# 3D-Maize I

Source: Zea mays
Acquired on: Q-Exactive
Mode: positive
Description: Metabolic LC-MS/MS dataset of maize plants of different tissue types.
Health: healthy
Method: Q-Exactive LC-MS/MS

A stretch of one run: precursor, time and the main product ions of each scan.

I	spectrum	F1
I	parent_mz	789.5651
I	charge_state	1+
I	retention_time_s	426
|mz|rel. int.|
|---|---|
|85.0298|50|
|95.0869|58|
|176.9945|63|
|198.9742|909|
|216.9878|48|
|511.3320|114|
|519.2929|236|
|520.2971|105|
|535.2954|64|
|789.5610|999|

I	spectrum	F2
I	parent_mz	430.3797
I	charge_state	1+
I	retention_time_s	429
|mz|rel. int.|
|---|---|
|136.0884|44|
|163.1118|57|
|164.0833|371|
|165.0910|999|
|166.0944|150|
|205.1223|116|
|430.3802|706|

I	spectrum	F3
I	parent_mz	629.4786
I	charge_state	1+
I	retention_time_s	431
|mz|rel. int.|
|---|---|
|362.1879|188|
|418.2514|419|
|419.2630|44|
|474.3135|999|
|475.3164|352|
|530.3751|584|
|531.3798|219|
|586.4391|544|
|587.4408|160|

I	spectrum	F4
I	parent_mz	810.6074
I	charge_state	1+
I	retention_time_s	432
|mz|rel. int.|
|---|---|
|81.0710|7|
|95.0866|8|
|184.0734|32|
|262.2529|43|
|313.2739|41|
|500.3298|23|
|551.5197|5|
|614.5988|5|
|630.5497|8|
|810.6060|999|

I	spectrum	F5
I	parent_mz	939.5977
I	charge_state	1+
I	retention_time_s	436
|mz|rel. int.|
|---|---|
|81.0710|21|
|85.0299|56|
|91.0404|44|
|95.0866|19|
|97.0297|46|
|127.0399|32|
|243.0857|15|
|347.0999|62|
|405.1360|86|
|497.1925|52|
|497.3178|59|
|498.1848|26|
|521.3093|79|
|524.1803|38|
|525.1852|17|
|556.1949|239|
|557.1972|156|
|558.2075|42|
|569.2160|47|
|574.2034|15|
|597.2094|53|
|629.2238|347|
|630.2274|188|
|631.2291|78|
|659.3629|124|
|660.3806|57|
|661.2491|166|
|661.3477|15|
|662.2471|95|
|663.2621|36|
|683.3598|226|
|684.3712|77|
|777.5538|33|
|803.5601|70|
|804.5809|44|
|939.6000|999|

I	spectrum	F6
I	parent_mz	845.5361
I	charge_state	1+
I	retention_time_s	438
|mz|rel. int.|
|---|---|
|81.0710|51|
|95.0868|79|
|262.2570|125|
|280.2682|138|
|497.3152|88|
|521.3088|193|
|664.6422|143|
|665.6282|155|
|777.5487|999|
|778.5522|697|
|779.5693|128|

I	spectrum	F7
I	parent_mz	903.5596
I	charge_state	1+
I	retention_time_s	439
|mz|rel. int.|
|---|---|
|91.9228|65|
|129.1169|64|
|450.2107|91|
|451.2163|70|
|459.2264|261|
|460.2292|77|
|473.2330|548|
|474.2411|103|
|475.2431|61|
|487.2594|245|
|488.2576|73|
|491.2161|74|
|515.2424|425|
|516.2589|201|
|519.2480|64|
|522.2308|59|
|547.2729|66|
|549.2228|225|
|550.2212|67|
|565.2460|663|
|566.2578|284|
|567.2693|114|
|575.2645|999|
|576.2682|431|
|581.2395|742|
|582.2416|511|
|583.2631|227|
|592.2729|77|
|609.2507|70|
|624.2585|506|
|625.2645|782|
|626.2820|282|
|661.3007|420|
|662.3177|250|
|805.6034|63|
|903.5691|394|

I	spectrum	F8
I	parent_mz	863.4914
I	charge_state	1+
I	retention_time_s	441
|mz|rel. int.|
|---|---|
|186.1152|97|
|375.2571|132|
|377.2732|132|
|607.2619|47|
|636.4818|118|
|637.4792|999|
|638.4830|478|
|639.5044|45|
|729.4557|121|
|863.4890|319|

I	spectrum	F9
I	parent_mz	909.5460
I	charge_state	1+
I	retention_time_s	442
|mz|rel. int.|
|---|---|
|313.2735|567|
|443.2046|48|
|470.1880|57|
|496.1765|61|
|497.1648|210|
|498.1791|62|
|511.2554|120|
|537.1506|69|
|537.2254|999|
|538.2295|419|
|541.2175|43|
|542.2209|136|
|543.2188|57|
|551.5040|280|
|553.2249|115|
|554.2266|195|
|555.2363|284|
|556.2488|60|
|569.1988|256|
|570.2052|637|
|571.2043|623|
|572.2046|202|
|581.2154|296|
|582.2300|144|
|587.2632|221|
|597.2045|44|
|598.2070|54|
|599.2172|103|
|613.2553|131|
|614.2510|51|
|629.2173|195|
|630.2204|598|
|631.1283|45|
|631.2477|790|
|632.2521|343|
|909.5500|482|

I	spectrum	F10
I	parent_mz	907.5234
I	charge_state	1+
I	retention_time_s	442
|mz|rel. int.|
|---|---|
|441.2006|53|
|468.1841|51|
|469.1891|42|
|495.1670|289|
|496.1697|280|
|497.1680|143|
|525.2347|68|
|537.2267|229|
|541.2086|191|
|542.2219|80|
|553.2201|386|
|554.2279|172|
|555.2434|56|
|569.2021|999|
|570.2057|615|
|571.2062|181|
|581.2266|72|
|587.2737|53|
|597.1992|211|
|598.1982|117|
|601.2382|51|
|628.2164|606|
|629.2214|835|
|630.2227|460|
|631.2474|225|

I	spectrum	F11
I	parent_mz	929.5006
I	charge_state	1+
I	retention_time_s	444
|mz|rel. int.|
|---|---|
|574.1815|590|
|575.1880|999|
|576.1058|46|
|576.1897|432|
|577.1961|149|
|591.1854|249|
|592.2014|98|
|619.1793|180|
|651.2051|576|
|652.2073|267|
|653.2181|83|
|792.6097|131|
|793.6002|157|
|794.6106|41|

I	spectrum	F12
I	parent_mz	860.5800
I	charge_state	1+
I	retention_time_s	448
|mz|rel. int.|
|---|---|
|635.4635|73|
|792.5955|999|
|793.5988|600|
|794.6001|118|

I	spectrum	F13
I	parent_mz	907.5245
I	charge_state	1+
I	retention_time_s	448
|mz|rel. int.|
|---|---|
|468.1836|40|
|469.1890|48|
|495.1653|299|
|496.1808|262|
|497.1781|140|
|525.2216|154|
|537.2370|102|
|539.2522|93|
|541.2119|148|
|553.2202|999|
|554.2238|452|
|555.2389|85|
|569.2021|824|
|570.2051|487|
|571.2169|108|
|597.1984|187|
|598.2100|114|
|628.2156|659|
|629.2234|991|
|630.2214|485|
|631.2484|134|

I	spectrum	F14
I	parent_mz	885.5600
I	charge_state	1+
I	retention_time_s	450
|mz|rel. int.|
|---|---|
|474.2158|46|
|475.2104|90|
|519.2385|121|
|531.2407|72|
|533.2570|117|
|547.2337|759|
|548.2368|343|
|549.2533|62|
|579.2578|90|
|591.2601|170|
|593.2763|85|
|605.2474|61|
|606.2474|138|
|607.2541|999|
|608.2587|480|
|609.2623|113|
|857.5716|51|

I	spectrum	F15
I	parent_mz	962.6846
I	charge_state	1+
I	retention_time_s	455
|mz|rel. int.|
|---|---|
|81.0707|249|
|83.0871|139|
|85.0301|108|
|85.1024|46|
|91.0402|49|
|93.0713|40|
|95.0871|263|
|97.0300|43|
|97.1029|153|
|107.0868|42|
|109.1029|203|
|121.1028|117|
|123.1182|56|
|135.1182|48|
|263.2414|127|
|337.2372|44|
|337.2735|735|
|338.2838|146|
|339.2896|683|
|340.2993|137|
|341.2667|49|
|341.3048|999|
|342.3151|226|
|603.5345|636|
|604.5383|362|

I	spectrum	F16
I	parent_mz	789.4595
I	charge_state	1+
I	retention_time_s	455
|mz|rel. int.|
|---|---|
|176.9946|57|
|198.9743|999|
|216.9886|68|
|323.2002|47|
|511.2503|42|
|789.4633|324|

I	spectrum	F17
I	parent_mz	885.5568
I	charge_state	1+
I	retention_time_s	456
|mz|rel. int.|
|---|---|
|475.2108|72|
|519.2397|92|
|520.2458|40|
|547.2340|658|
|548.2365|296|
|549.2441|42|
|579.2576|70|
|606.2466|111|
|607.2546|999|
|608.2582|444|
|609.2639|58|
|857.5513|40|

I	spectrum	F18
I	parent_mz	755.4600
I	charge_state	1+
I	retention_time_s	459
|mz|rel. int.|
|---|---|
|86.0970|92|
|125.0000|50|
|156.9639|58|
|184.0734|999|
|325.2111|47|
|475.2188|60|
|755.4589|215|

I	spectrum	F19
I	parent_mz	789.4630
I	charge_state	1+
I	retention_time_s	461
|mz|rel. int.|
|---|---|
|176.9923|63|
|198.9742|999|
|216.9845|63|
|437.2125|41|
|789.4630|303|

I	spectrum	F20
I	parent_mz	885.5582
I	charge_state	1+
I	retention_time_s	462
|mz|rel. int.|
|---|---|
|519.2369|82|
|520.2516|44|
|547.2338|674|
|548.2372|286|
|579.2618|94|
|580.2744|47|
|605.2485|41|
|606.2459|121|
|607.2547|999|
|608.2581|421|
|609.2716|57|
|857.5673|46|

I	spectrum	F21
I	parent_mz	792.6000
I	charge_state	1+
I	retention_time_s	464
|mz|rel. int.|
|---|---|
|81.0712|16|
|86.0970|67|
|146.9817|131|
|176.9926|22|
|184.0734|64|
|195.0029|64|
|198.9742|361|
|199.9809|34|
|216.9847|24|
|482.3081|31|
|597.4973|15|
|621.4843|20|
|792.5978|999|

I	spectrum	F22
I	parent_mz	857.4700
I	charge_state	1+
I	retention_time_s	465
|mz|rel. int.|
|---|---|
|81.0704|52|
|95.0859|46|
|176.9921|44|
|198.9742|999|
|216.9847|59|
|283.0186|815|
|284.0224|72|
|575.5014|55|
|789.4641|529|
|790.4679|308|
|791.4781|190|

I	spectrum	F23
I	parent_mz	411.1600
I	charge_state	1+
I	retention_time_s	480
|mz|rel. int.|
|---|---|
|361.0688|29|
|382.4560|25|
|411.1627|999|

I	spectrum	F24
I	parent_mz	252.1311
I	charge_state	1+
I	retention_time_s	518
|mz|rel. int.|
|---|---|
|86.0611|47|
|87.0453|85|
|89.0610|59|
|90.9778|147|
|103.0766|50|
|104.1081|55|
|172.0983|49|
|207.2008|39|
|208.9854|40|
|218.9315|61|
|228.9174|46|
|234.1225|76|
|246.9273|51|
|252.1315|999|

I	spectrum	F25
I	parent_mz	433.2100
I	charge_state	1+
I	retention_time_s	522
|mz|rel. int.|
|---|---|
|83.0505|72|
|111.0456|140|
|127.0768|59|
|155.0703|999|
|156.0738|117|
|173.0835|237|
|217.1103|170|
|389.1866|72|
|433.2072|370|

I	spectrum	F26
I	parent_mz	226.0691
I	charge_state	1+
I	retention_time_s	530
|mz|rel. int.|
|---|---|
|90.9771|391|
|113.9649|60|
|128.9524|51|
|146.9624|49|
|158.0811|999|
|159.0868|112|
|163.9401|229|
|181.9531|167|
|186.9583|46|
|203.9398|56|

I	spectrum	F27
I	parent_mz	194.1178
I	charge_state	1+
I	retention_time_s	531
|mz|rel. int.|
|---|---|
|89.0613|25|
|107.0510|38|
|109.9606|27|
|135.0461|521|
|136.0476|49|
|150.0574|45|
|170.9758|34|
|172.9550|22|
|178.0527|75|
|194.1208|999|

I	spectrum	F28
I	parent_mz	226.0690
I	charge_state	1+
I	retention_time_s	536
|mz|rel. int.|
|---|---|
|86.0615|93|
|90.9771|283|
|158.0811|999|
|159.0867|108|
|163.9405|144|
|170.0836|44|
|181.9531|96|
|184.9710|50|
|208.0629|78|
